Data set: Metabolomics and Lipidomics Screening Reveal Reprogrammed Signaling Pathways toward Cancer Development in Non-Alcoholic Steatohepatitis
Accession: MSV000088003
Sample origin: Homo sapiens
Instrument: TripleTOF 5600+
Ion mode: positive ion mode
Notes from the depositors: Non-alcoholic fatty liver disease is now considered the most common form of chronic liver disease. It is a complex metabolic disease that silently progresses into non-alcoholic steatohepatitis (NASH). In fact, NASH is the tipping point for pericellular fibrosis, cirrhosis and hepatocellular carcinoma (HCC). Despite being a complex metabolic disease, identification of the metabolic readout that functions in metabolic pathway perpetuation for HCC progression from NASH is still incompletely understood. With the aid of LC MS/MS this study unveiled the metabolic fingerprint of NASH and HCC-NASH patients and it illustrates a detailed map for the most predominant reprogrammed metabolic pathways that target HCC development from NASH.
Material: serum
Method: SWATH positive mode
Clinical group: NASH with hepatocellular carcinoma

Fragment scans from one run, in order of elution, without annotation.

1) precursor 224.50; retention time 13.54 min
220.180: 16%
212.172: 14%
211.168: 51%
205.157: 37%
194.159: 20%
193.157: 73%
175.147: 100%
151.146: 19%
149.020: 34%
147.115: 14%
137.094: 17%
135.115: 14%
133.099: 24%
119.083: 22%
109.099: 47%
97.100: 15%
95.084: 75%
83.084: 28%
81.068: 45%
69.068: 16%
67.053: 44%
55.053: 31%

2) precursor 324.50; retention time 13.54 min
321.299: 8%
320.297: 11%
318.286: 10%
311.225: 7%
307.245: 6%
297.212: 6%
295.229: 12%
291.205: 10%
285.201: 6%
283.180: 8%
279.123: 6%
275.208: 8%
249.181: 7%
242.234: 6%
241.239: 9%
240.234: 100%
231.145: 6%
194.120: 6%
186.103: 7%
163.147: 8%
135.078: 7%
112.894: 10%

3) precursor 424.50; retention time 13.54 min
422.254: 17%
419.179: 15%
415.300: 15%
414.300: 42%
413.319: 18%
411.172: 22%
410.212: 17%
409.204: 18%
409.166: 18%
407.089: 15%
401.228: 21%
387.179: 14%
353.241: 19%
295.097: 21%
269.205: 15%
267.158: 19%
224.138: 15%
223.129: 100%
221.081: 16%
185.115: 20%
179.104: 82%
135.078: 26%

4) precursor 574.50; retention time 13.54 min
569.305: 25%
568.328: 19%
567.236: 18%
566.236: 22%
565.235: 66%
563.354: 16%
559.281: 18%
557.280: 26%
554.367: 17%
553.327: 17%
552.337: 23%
533.327: 21%
530.208: 17%
529.207: 33%
511.209: 17%
464.185: 22%
415.266: 16%
381.108: 18%
359.128: 39%
358.283: 22%
357.283: 100%
341.115: 22%

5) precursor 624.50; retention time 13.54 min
622.233: 15%
619.155: 14%
618.257: 15%
617.263: 24%
616.322: 17%
615.259: 14%
613.187: 20%
612.181: 35%
611.180: 54%
610.396: 15%
610.181: 100%
608.293: 21%
607.290: 50%
603.187: 33%
599.246: 22%
427.161: 14%
415.323: 15%
397.082: 62%
357.067: 18%
356.071: 23%
355.069: 71%
221.085: 14%

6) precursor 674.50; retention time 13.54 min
672.304: 21%
671.225: 24%
668.245: 40%
666.436: 21%
666.336: 36%
665.339: 59%
665.243: 21%
663.401: 19%
663.286: 19%
661.329: 41%
659.325: 40%
657.235: 100%
655.227: 24%
653.389: 25%
652.356: 43%
651.348: 66%
637.202: 36%
632.179: 26%
429.084: 28%
355.069: 20%
341.018: 21%
204.087: 20%

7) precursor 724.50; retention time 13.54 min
721.381: 48%
719.359: 53%
717.379: 48%
716.309: 46%
715.310: 100%
714.299: 37%
713.362: 54%
710.383: 37%
710.328: 40%
708.405: 39%
707.372: 64%
707.311: 42%
705.327: 40%
704.381: 92%
703.189: 60%
702.321: 47%
675.306: 48%
416.223: 58%
159.089: 44%
136.074: 44%
120.080: 81%
86.093: 35%

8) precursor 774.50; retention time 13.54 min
772.932: 47%
771.519: 48%
766.375: 49%
764.401: 51%
763.417: 79%
762.908: 47%
762.423: 47%
762.221: 41%
761.374: 43%
760.385: 41%
759.889: 43%
759.226: 47%
758.237: 47%
755.353: 52%
728.404: 40%
719.385: 39%
678.351: 53%
249.121: 40%
159.092: 59%
129.100: 41%
120.080: 100%
86.096: 48%

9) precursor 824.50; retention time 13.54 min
820.976: 33%
818.850: 32%
816.423: 31%
815.356: 41%
812.555: 29%
811.211: 33%
809.613: 29%
809.391: 38%
807.374: 36%
805.896: 34%
805.392: 54%
801.934: 31%
764.408: 32%
763.399: 38%
231.108: 31%
217.082: 30%
159.090: 60%
136.073: 39%
129.100: 44%
120.080: 100%
86.096: 68%
70.064: 42%

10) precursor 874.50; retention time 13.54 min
867.055: 38%
865.021: 35%
864.477: 41%
864.227: 39%
859.709: 39%
859.467: 37%
856.962: 35%
856.564: 44%
855.774: 39%
855.686: 57%
855.492: 55%
854.356: 59%
853.442: 38%
851.960: 47%
763.396: 40%
762.906: 38%
416.214: 35%
159.091: 63%
136.075: 36%
129.101: 57%
120.081: 100%
86.095: 51%

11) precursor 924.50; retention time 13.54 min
914.504: 51%
913.971: 46%
913.365: 66%
913.203: 60%
912.154: 40%
912.065: 37%
911.982: 39%
911.399: 48%
911.161: 57%
910.956: 61%
910.845: 39%
910.751: 53%
910.597: 41%
909.458: 48%
909.308: 100%
908.320: 39%
908.053: 95%
907.815: 57%
863.715: 42%
366.136: 40%
129.101: 45%
120.079: 53%

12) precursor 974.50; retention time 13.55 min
974.503: 64%
972.117: 100%
971.948: 52%
971.526: 40%
970.960: 43%
970.750: 39%
970.601: 60%
970.498: 46%
970.385: 62%
970.280: 43%
970.159: 46%
970.046: 43%
969.937: 42%
969.824: 35%
967.655: 47%
574.286: 35%
416.212: 88%
288.155: 79%
187.107: 35%
120.080: 36%

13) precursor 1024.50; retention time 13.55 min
1015.949: 31%
1013.471: 33%
1013.206: 41%
1012.586: 72%
1011.141: 54%
1010.811: 33%
1009.538: 56%
1009.230: 38%
1008.514: 32%
1008.391: 38%
1008.098: 100%
1007.523: 46%
1007.002: 41%
1006.853: 30%
1006.681: 76%
1005.282: 44%
1005.136: 44%
1004.539: 41%
1003.816: 31%
1002.185: 30%
416.216: 33%
366.141: 36%

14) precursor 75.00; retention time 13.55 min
73.064: 5%
72.079: 5%
72.047: 7%
70.066: 7%
69.045: 18%
67.056: 2%
65.040: 4%
61.039: 19%
61.027: 9%
60.081: 9%
60.049: 7%
59.049: 100%
58.064: 2%
58.030: 4%
57.035: 5%
56.048: 2%
55.055: 2%
53.040: 4%
53.003: 19%
52.031: 2%
51.022: 5%
50.014: 2%

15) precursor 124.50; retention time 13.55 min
122.097: 22%
121.027: 25%
120.077: 25%
119.084: 29%
118.086: 100%
114.088: 16%
108.079: 27%
107.073: 25%
106.061: 13%
104.072: 13%
92.052: 17%
91.053: 24%
79.054: 23%
77.037: 22%
73.064: 49%
72.081: 22%
70.063: 16%
65.038: 29%
59.071: 15%
59.050: 34%
58.065: 56%
56.051: 14%

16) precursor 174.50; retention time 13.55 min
172.084: 38%
171.145: 38%
171.100: 46%
170.098: 47%
163.038: 65%
149.022: 100%
135.101: 70%
135.043: 46%
133.102: 42%
132.083: 32%
131.085: 36%
123.080: 33%
120.072: 39%
115.049: 36%
107.082: 34%
105.068: 47%
91.053: 58%
84.959: 34%
81.070: 31%
77.038: 51%
73.064: 62%
59.048: 46%

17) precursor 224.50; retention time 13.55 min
220.180: 16%
211.170: 45%
205.158: 36%
193.159: 72%
176.153: 15%
175.148: 100%
151.149: 16%
149.131: 12%
149.021: 40%
147.117: 17%
133.101: 38%
123.117: 12%
119.086: 25%
109.102: 53%
97.102: 18%
95.086: 79%
93.070: 18%
83.086: 32%
81.070: 53%
69.070: 18%
67.054: 41%
55.055: 31%

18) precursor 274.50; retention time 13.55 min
270.287: 2%
266.150: 14%
260.219: 2%
257.182: 2%
256.298: 1%
255.242: 2%
251.184: 3%
250.178: 4%
239.160: 2%
234.185: 2%
233.188: 2%
219.173: 2%
205.085: 5%
201.046: 2%
191.124: 2%
161.095: 1%
150.028: 13%
149.023: 100%
145.101: 2%
143.088: 1%
121.029: 5%
57.070: 3%

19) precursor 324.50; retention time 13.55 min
320.299: 6%
318.277: 11%
317.252: 5%
315.137: 7%
313.148: 10%
311.219: 5%
293.213: 8%
291.190: 9%
283.178: 5%
279.164: 7%
277.211: 10%
271.191: 9%
261.178: 6%
241.234: 20%
240.232: 100%
201.047: 5%
197.923: 5%
179.103: 5%
163.150: 5%
133.101: 6%
112.895: 6%
85.029: 6%

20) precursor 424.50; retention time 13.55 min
422.258: 34%
415.166: 26%
414.286: 28%
413.158: 21%
411.215: 31%
409.198: 19%
405.239: 25%
395.254: 20%
387.227: 28%
373.277: 23%
315.243: 19%
297.111: 18%
295.115: 22%
224.132: 27%
223.135: 90%
185.116: 29%
180.115: 20%
179.108: 100%
167.089: 18%
149.026: 22%
135.080: 42%
112.894: 21%

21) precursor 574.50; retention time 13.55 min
569.338: 14%
569.283: 17%
565.319: 17%
565.228: 40%
561.238: 14%
559.287: 16%
557.284: 23%
555.276: 21%
552.339: 19%
551.310: 22%
551.220: 17%
547.347: 15%
533.306: 27%
530.220: 27%
529.204: 38%
512.192: 14%
511.197: 19%
465.203: 15%
375.293: 17%
359.125: 21%
358.281: 29%
357.277: 100%

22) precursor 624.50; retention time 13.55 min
617.247: 21%
616.348: 22%
615.274: 34%
613.213: 18%
612.172: 38%
611.183: 53%
610.180: 92%
609.379: 17%
608.291: 29%
607.276: 100%
606.217: 21%
605.337: 18%
604.188: 19%
603.183: 41%
599.252: 29%
415.317: 27%
399.082: 18%
397.074: 72%
356.066: 30%
355.069: 67%
299.140: 24%
221.082: 17%

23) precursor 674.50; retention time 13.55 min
669.200: 63%
668.317: 37%
668.230: 41%
666.332: 51%
666.200: 41%
665.334: 100%
660.414: 39%
660.308: 40%
659.361: 33%
659.237: 47%
657.322: 65%
657.236: 93%
655.138: 36%
652.346: 44%
651.344: 67%
639.203: 40%
637.198: 38%
431.084: 33%
430.082: 51%
429.092: 74%
355.067: 73%
341.011: 57%

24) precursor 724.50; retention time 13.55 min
722.458: 70%
721.218: 34%
719.376: 78%
718.411: 44%
717.291: 58%
715.301: 100%
710.465: 44%
710.349: 91%
709.363: 44%
708.432: 55%
705.338: 38%
704.410: 38%
703.223: 42%
701.383: 55%
701.260: 40%
701.178: 36%
699.307: 37%
698.396: 55%
687.336: 39%
675.302: 64%
159.090: 57%
120.079: 51%

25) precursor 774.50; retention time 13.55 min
772.461: 48%
768.471: 40%
767.755: 43%
766.416: 57%
765.378: 47%
763.909: 42%
763.399: 50%
761.242: 66%
760.446: 43%
760.254: 43%
759.243: 43%
758.230: 69%
757.382: 58%
755.433: 40%
754.464: 51%
440.227: 41%
159.090: 94%
136.076: 44%
129.101: 64%
120.080: 100%
86.097: 46%
70.065: 47%

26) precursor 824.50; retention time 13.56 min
819.463: 32%
818.176: 34%
816.425: 46%
812.485: 35%
811.229: 37%
810.388: 33%
809.467: 36%
807.888: 32%
807.487: 36%
806.732: 32%
806.304: 31%
805.503: 84%
805.408: 37%
804.725: 36%
800.493: 34%
783.411: 37%
763.401: 34%
416.215: 37%
159.091: 69%
129.102: 52%
120.082: 100%
86.097: 45%

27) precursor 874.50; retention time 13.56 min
869.424: 35%
861.694: 36%
861.452: 38%
859.245: 38%
858.082: 47%
856.871: 44%
855.652: 53%
855.514: 60%
854.431: 36%
853.421: 39%
853.054: 37%
416.215: 48%
288.155: 44%
159.090: 58%
136.074: 48%
129.101: 49%
120.079: 100%
86.095: 52%
70.064: 37%

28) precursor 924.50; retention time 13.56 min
916.459: 42%
915.497: 80%
914.549: 47%
913.903: 59%
913.501: 67%
913.291: 52%
912.526: 52%
912.141: 46%
911.984: 44%
911.455: 45%
910.723: 91%
910.537: 46%
909.973: 48%
909.545: 65%
909.426: 100%
909.315: 48%
908.691: 59%
908.160: 69%
908.036: 48%
907.682: 42%
906.442: 47%
120.080: 66%

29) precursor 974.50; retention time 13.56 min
974.489: 40%
972.965: 64%
972.822: 45%
972.495: 65%
972.283: 40%
972.055: 54%
971.973: 58%
971.642: 48%
971.390: 44%
970.610: 78%
970.486: 48%
970.389: 57%
970.276: 49%
970.053: 59%
969.844: 47%
969.602: 40%
969.191: 45%
574.283: 40%
416.213: 100%
288.156: 99%
187.107: 57%
120.080: 64%

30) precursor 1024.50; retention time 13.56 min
1014.087: 29%
1013.381: 33%
1011.067: 27%
1010.405: 28%
1009.762: 29%
1009.675: 26%
1009.521: 54%
1009.080: 33%
1008.387: 36%
1008.171: 76%
1007.686: 40%
1006.838: 41%
1006.675: 100%
1006.270: 37%
1005.300: 30%
1005.157: 26%
1004.673: 26%
1004.507: 33%
1004.386: 26%
1003.519: 31%
657.232: 26%
416.213: 39%
